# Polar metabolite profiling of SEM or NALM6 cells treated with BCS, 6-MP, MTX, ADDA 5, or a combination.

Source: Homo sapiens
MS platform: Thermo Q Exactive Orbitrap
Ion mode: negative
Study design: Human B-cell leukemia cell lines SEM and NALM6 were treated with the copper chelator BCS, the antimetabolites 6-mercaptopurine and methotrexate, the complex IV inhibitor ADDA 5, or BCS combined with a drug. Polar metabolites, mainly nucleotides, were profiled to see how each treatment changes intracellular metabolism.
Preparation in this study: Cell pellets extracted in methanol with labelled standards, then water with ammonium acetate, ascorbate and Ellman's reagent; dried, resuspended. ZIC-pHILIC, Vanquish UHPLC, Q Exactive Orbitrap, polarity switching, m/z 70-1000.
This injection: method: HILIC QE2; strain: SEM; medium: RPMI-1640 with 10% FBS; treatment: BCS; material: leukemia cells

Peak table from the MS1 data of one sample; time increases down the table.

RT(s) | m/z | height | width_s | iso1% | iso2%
142 | 392.054 | 1.4e5 | 6 | - | -
142 | 107.992 | 1.3e5 | 7 | - | -
143 | 276.011 | 9.8e5 | 6 | 25 | -
143 | 396.034 | 6.1e5 | 6 | 14 | -
143 | 222.000 | 3.0e5 | 3 | - | -
143 | 256.156 | 2.3e5 | 7 | - | -
143 | 480.975 | 2.2e5 | 3 | - | -
143 | 290.061 | 1.8e5 | 6 | - | -
143 | 362.046 | 1.4e5 | 18 | - | -
143 | 615.053 | 1.3e5 | 4 | - | -
144 | 206.005 | 1.5e6 | 7 | - | -
144 | 176.036 | 1.4e6 | 6 | - | -
144 | 201.974 | 1.3e6 | 6 | - | -
144 | 143.981 | 1.3e6 | 6 | - | -
144 | 122.026 | 1.3e6 | 12 | - | -
144 | 129.057 | 1.2e6 | 7 | - | -
144 | 214.146 | 1.2e6 | 6 | - | -
144 | 260.050 | 1.1e6 | 4 | 11 | -
144 | 109.042 | 1.0e6 | 13 | - | -
144 | 153.024 | 1.0e6 | 10 | - | -
144 | 197.013 | 9.7e5 | 6 | - | -
144 | 278.013 | 9.5e5 | 16 | 13 | -
144 | 106.018 | 9.2e5 | 10 | - | -
144 | 137.037 | 9.0e5 | 18 | - | -
144 | 703.999 | 8.5e5 | 12 | 33 | 17
144 | 94.030 | 8.2e5 | 6 | - | -
144 | 497.093 | 8.2e5 | 16 | 24 | 4
144 | 93.046 | 6.6e5 | 7 | - | -
144 | 173.119 | 6.6e5 | 6 | - | -
144 | 157.088 | 5.9e5 | 10 | - | -
144 | 207.013 | 5.3e5 | 6 | - | -
144 | 373.992 | 5.1e5 | 3 | 10 | -
144 | 139.052 | 5.0e5 | 18 | - | -
144 | 120.005 | 4.8e5 | 6 | - | -
144 | 526.166 | 4.3e5 | 4 | 37 | -
144 | 253.047 | 4.2e5 | 5 | - | -
144 | 183.104 | 4.0e5 | 6 | - | -
144 | 254.698 | 3.5e5 | 3 | - | -
144 | 146.026 | 3.1e5 | 6 | - | -
144 | 185.988 | 3.0e5 | 31 | - | -
